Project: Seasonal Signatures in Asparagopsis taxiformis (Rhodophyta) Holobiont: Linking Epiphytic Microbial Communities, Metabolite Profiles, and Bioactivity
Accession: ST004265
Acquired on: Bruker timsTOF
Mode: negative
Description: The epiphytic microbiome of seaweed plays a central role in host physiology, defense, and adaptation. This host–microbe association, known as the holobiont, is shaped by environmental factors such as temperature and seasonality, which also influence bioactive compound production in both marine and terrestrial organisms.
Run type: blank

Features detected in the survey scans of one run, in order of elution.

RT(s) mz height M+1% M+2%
16 204.971 1.3e3 - -
19 204.914 1.3e3 - -
22 350.871 1.3e3 - -
31 310.935 1.4e3 - -
32 344.878 1.5e3 - -
32 397.860 1.3e3 - -
33 376.908 1.5e3 - -
33 204.971 1.4e3 - -
35 310.878 1.5e3 - -
43 255.233 1.6e3 - -
43 346.847 1.5e3 - -
49 174.993 1.3e3 - -
52 264.909 1.5e3 - -
62 262.908 1.5e3 - -
62 255.234 1.4e3 - -
63 142.996 1.5e3 - -
66 204.914 1.4e3 - -
72 346.848 1.4e3 - -
76 500.815 1.4e3 - -
89 308.885 1.4e3 - -
91 116.950 1.3e3 - -
92 262.908 1.4e3 - -
92 270.943 1.3e3 - -
96 388.835 1.1e3 - -
97 204.971 1.2e3 - -
105 140.978 1.4e3 - -
113 204.971 1.5e3 - -
119 346.848 1.4e3 - -
119 350.871 1.3e3 - -
124 204.914 1.5e3 - -
126 255.233 1.5e3 - -
127 204.971 1.3e3 - -
137 350.871 1.3e3 - -
138 500.814 1.5e3 - -
138 346.848 1.3e3 - -
140 291.896 1.3e3 - -
145 235.906 1.2e3 - -
148 204.913 1.3e3 - -
150 204.971 1.3e3 - -
151 270.942 1.2e3 - -
156 140.978 1.2e3 - -
161 500.815 1.4e3 - -
162 308.883 1.3e3 - -
166 204.971 1.3e3 - -
174 140.978 1.5e3 - -
187 388.835 1.4e3 - -
189 204.971 1.3e3 - -
189 308.884 1.3e3 - -
190 346.847 1.5e3 - -
191 255.233 1.5e3 - -
201 370.890 1.3e3 - -
204 310.935 1.4e3 - -
209 270.943 1.5e3 - -
211 255.234 1.4e3 - -
221 346.847 1.5e3 - -
227 388.835 1.4e3 - -
229 397.859 1.1e3 - -
233 452.813 1.2e3 - -
236 346.847 1.3e3 - -
247 346.848 1.4e3 - -
260 450.820 1.5e3 - -
264 341.870 1.4e3 - -
265 370.873 1.4e3 - -
266 370.889 1.5e3 - -
266 344.854 1.1e3 - -
271 425.844 1.1e3 - -
274 447.835 1.2e3 - -
277 372.862 1.3e3 - -
280 556.804 1.2e3 - -
281 264.909 1.2e3 - -
283 195.906 1.4e3 - -
284 470.838 1.3e3 - -
285 184.968 1.1e3 - -
286 458.829 1.3e3 - -
286 370.873 1.3e3 - -
292 467.832 1.3e3 - -
293 246.942 1.4e3 - -
296 410.826 1.5e3 - -
297 452.812 1.2e3 - -
298 264.909 1.2e3 - -
301 416.900 1.5e3 - -
303 142.996 1.4e3 - -
303 118.952 1.4e3 - -
304 255.233 1.2e3 - -
305 546.826 1.2e3 - -
306 184.969 1.3e3 - -
315 578.953 1.5e3 - -
316 339.003 1.1e3 - -
317 222.069 1.1e3 - -
319 464.911 1.4e3 - -
321 447.009 1.6e3 - -
326 255.234 1.2e3 - -
331 545.096 1.4e3 - -
340 142.996 1.6e3 - -
344 370.872 1.3e3 - -
346 450.821 1.5e3 - -
346 405.848 1.1e3 - -
349 576.804 1.4e3 - -
350 160.950 1.6e3 - -
351 262.908 1.5e3 - -
352 520.816 1.3e3 - -
354 237.099 1.4e3 - -
355 528.805 1.3e3 - -
356 436.841 1.1e3 - -
357 564.794 1.4e3 - -
357 370.873 1.3e3 - -
359 361.870 1.3e3 - -
363 372.863 1.5e3 - -
363 237.099 1.4e3 - -
363 264.909 1.1e3 - -
364 450.822 1.5e3 - -
364 410.826 1.5e3 - -
367 368.884 1.5e3 - -
368 195.907 1.2e3 - -
370 436.842 1.1e3 - -
374 294.180 1.3e3 - -
375 450.824 1.4e3 - -
379 718.761 1.3e3 - -
383 381.871 1.5e3 - -
383 246.932 1.3e3 - -
383 580.814 1.3e3 - -
384 368.884 1.5e3 - -
384 373.885 1.2e3 - -
385 178.903 1.2e3 - -
386 262.908 1.2e3 - -
389 138.911 1.4e3 - -
401 118.927 1.1e3 - -
406 354.861 1.1e3 - -
408 331.193 1.5e3 - -
411 269.213 1.2e3 - -
411 580.813 1.0e3 - -
413 450.836 1.4e3 - -
416 474.849 1.3e3 - -
425 236.106 1.4e3 - -
427 138.911 1.5e3 - -
435 144.965 1.4e3 - -
436 248.896 1.3e3 - -
438 375.871 1.2e3 - -
438 235.122 1.1e3 - -
444 405.157 1.1e3 - -
451 144.965 1.3e3 - -
452 371.317 1.4e3 - -
453 134.895 1.3e3 - -
461 354.860 1.5e3 - -
473 138.911 1.2e3 - -
474 120.949 1.3e3 - -
475 383.175 1.3e3 - -
479 328.889 1.3e3 - -
482 443.302 1.3e3 - -
483 261.060 1.2e3 - -
485 405.157 1.5e3 - -
485 277.218 1.4e3 - -
487 246.943 1.3e3 - -
498 172.843 1.5e3 - -
506 327.273 1.5e3 - -
507 118.927 1.3e3 - -
512 413.268 1.2e3 - -
514 471.225 1.1e3 - -
518 488.258 1.3e3 - -
518 347.299 1.2e3 - -
521 489.195 1.4e3 - -
521 495.368 1.2e3 - -
525 918.624 1.3e3 - -
530 327.273 1.4e3 - -
534 236.106 1.2e3 - -
539 522.222 1.4e3 - -
541 517.291 1.4e3 - -
545 347.299 1.5e3 - -
546 325.257 1.2e3 - -
550 150.887 1.4e3 - -
554 284.261 1.5e3 - -
556 297.244 1.5e3 - -
559 152.884 1.5e3 - -
561 294.180 1.3e3 - -
565 470.261 1.4e3 - -
567 489.190 1.5e3 - -
579 236.106 1.3e3 - -
581 614.357 1.3e3 - -
581 565.248 1.1e3 - -
588 833.327 1.2e3 - -
590 669.321 1.5e3 - -
590 495.317 1.1e3 - -
593 747.528 1.5e3 - -
593 977.641 1.4e3 - -
593 486.274 1.2e3 - -
595 496.282 1.5e3 - -
595 679.276 1.3e3 - -
595 720.320 1.3e3 - -
595 737.497 1.3e3 - -
597 680.317 1.3e3 - -
599 366.268 1.5e3 - -
599 523.340 1.5e3 - -
601 654.541 1.5e3 - -
608 662.327 1.4e3 - -
610 751.537 1.2e3 - -
616 345.283 1.3e3 - -
616 294.180 1.1e3 - -
619 727.537 1.5e3 - -
621 236.106 1.4e3 - -
625 297.244 1.5e3 - -
627 835.558 1.5e3 - -
629 696.615 1.6e3 - -
629 755.528 1.5e3 - -
629 469.230 1.5e3 - -
629 732.331 1.3e3 - -
631 601.355 1.6e3 - -
631 455.271 1.5e3 - -
631 468.235 1.5e3 - -
631 513.906 1.5e3 - -
631 779.517 1.3e3 - -
631 347.299 1.3e3 - -
631 718.912 1.3e3 - -
633 614.359 1.6e3 - -
633 719.620 1.5e3 - -
633 719.717 1.4e3 - -
633 719.000 1.3e3 - -
633 719.677 1.3e3 - -
634 410.266 1.5e3 - -
634 586.363 1.5e3 - -
634 665.318 1.4e3 - -
634 171.139 1.2e3 - -
636 666.307 1.1e3 - -
638 489.379 1.1e3 - -
642 419.302 1.4e3 - -
644 665.489 1.5e3 - -
644 680.450 1.2e3 - -
644 523.339 1.2e3 - -
646 736.529 1.5e3 - -
646 174.841 1.5e3 - -
646 692.583 1.4e3 - -
646 653.358 1.2e3 - -
648 537.351 1.4e3 - -
648 606.448 1.2e3 - -
648 725.456 1.1e3 - -
650 174.077 1.6e3 - -
650 691.520 1.4e3 - -
651 282.253 1.2e3 - -
654 320.998 1.4e3 - -
654 134.866 1.3e3 - -
656 645.577 1.4e3 - -
657 327.273 1.4e3 - -
657 739.470 1.4e3 - -
659 755.426 1.3e3 - -
659 614.331 1.2e3 - -
661 171.103 1.5e3 - -
661 894.463 1.5e3 - -
661 824.647 1.4e3 - -
661 666.304 1.3e3 - -
661 649.304 1.3e3 - -
662 765.556 1.5e3 - -
662 601.354 1.2e3 - -
664 598.542 1.5e3 - -
664 753.549 1.5e3 - -
664 718.611 1.3e3 - -
665 395.389 1.4e3 - -
665 721.549 1.4e3 - -
665 747.543 1.2e3 - -
668 142.944 1.6e3 - -
668 221.154 1.4e3 - -
669 119.933 1.3e3 - -
669 769.486 1.2e3 - -
670 817.562 1.4e3 - -
670 842.607 1.2e3 - -
670 132.868 1.2e3 - -
671 792.544 1.3e3 - -
671 277.182 1.1e3 - -
674 793.543 1.3e3 - -
674 455.273 1.2e3 - -
675 649.310 1.5e3 - -
675 130.993 1.3e3 - -
677 570.242 1.5e3 - -
677 665.537 1.3e3 - -
677 639.521 1.2e3 - -
678 591.464 1.4e3 - -
681 102.932 1.5e3 - -
682 732.294 1.2e3 - -
699 358.845 1.5e3 - -
701 500.781 1.5e3 - -
701 262.888 1.4e3 - -
703 298.879 1.2e3 - -
704 138.890 1.2e3 - -
705 234.821 1.5e3 - -
709 278.829 1.1e3 - -
710 198.866 1.4e3 - -
716 448.791 1.5e3 - -
717 410.823 1.2e3 - -
719 498.820 1.2e3 - -
720 340.800 1.6e3 - -
720 339.003 1.4e3 - -
724 156.895 1.4e3 - -
724 472.778 1.1e3 - -
728 238.836 1.6e3 - -
730 668.733 1.4e3 - -
731 602.761 1.3e3 - -
731 930.690 1.3e3 - -
732 632.795 1.6e3 - -
735 640.782 1.4e3 - -
737 375.870 1.5e3 - -
737 368.885 1.4e3 - -
740 474.849 1.3e3 - -
741 134.973 1.3e3 - -
742 184.968 1.5e3 - -
742 335.900 1.3e3 - -
748 476.837 1.4e3 - -
751 304.901 1.2e3 - -
751 428.837 1.1e3 - -
753 255.233 1.4e3 - -
758 158.943 1.2e3 - -
774 142.996 1.2e3 - -
787 273.884 1.4e3 - -
787 154.948 1.3e3 - -
791 255.233 1.5e3 - -
794 142.996 1.2e3 - -
810 364.874 1.3e3 - -
813 370.873 1.5e3 - -
813 546.826 1.4e3 - -
814 262.907 1.1e3 - -
816 347.887 1.5e3 - -
819 246.943 1.4e3 - -
820 496.796 1.2e3 - -
821 156.944 1.3e3 - -
822 184.968 1.5e3 - -
822 472.989 1.2e3 - -
827 166.958 1.5e3 - -
828 612.798 1.2e3 - -
828 368.848 1.1e3 - -
831 261.026 1.2e3 - -
832 496.798 1.4e3 - -
834 272.884 1.3e3 - -
836 300.811 1.4e3 - -
843 115.921 1.1e3 - -
849 226.831 1.4e3 - -
852 430.215 1.4e3 - -
855 489.268 1.5e3 - -
856 507.191 1.5e3 - -
857 327.180 1.5e3 - -
861 383.175 1.4e3 - -
863 535.408 1.2e3 - -
865 158.939 1.5e3 - -
867 391.310 1.4e3 - -
868 240.079 1.5e3 - -
868 172.844 1.4e3 - -
868 116.963 1.3e3 - -
869 587.340 1.5e3 - -
869 658.277 1.5e3 - -
869 198.896 1.5e3 - -
870 299.045 1.3e3 - -
871 688.581 1.3e3 - -
874 312.291 1.5e3 - -
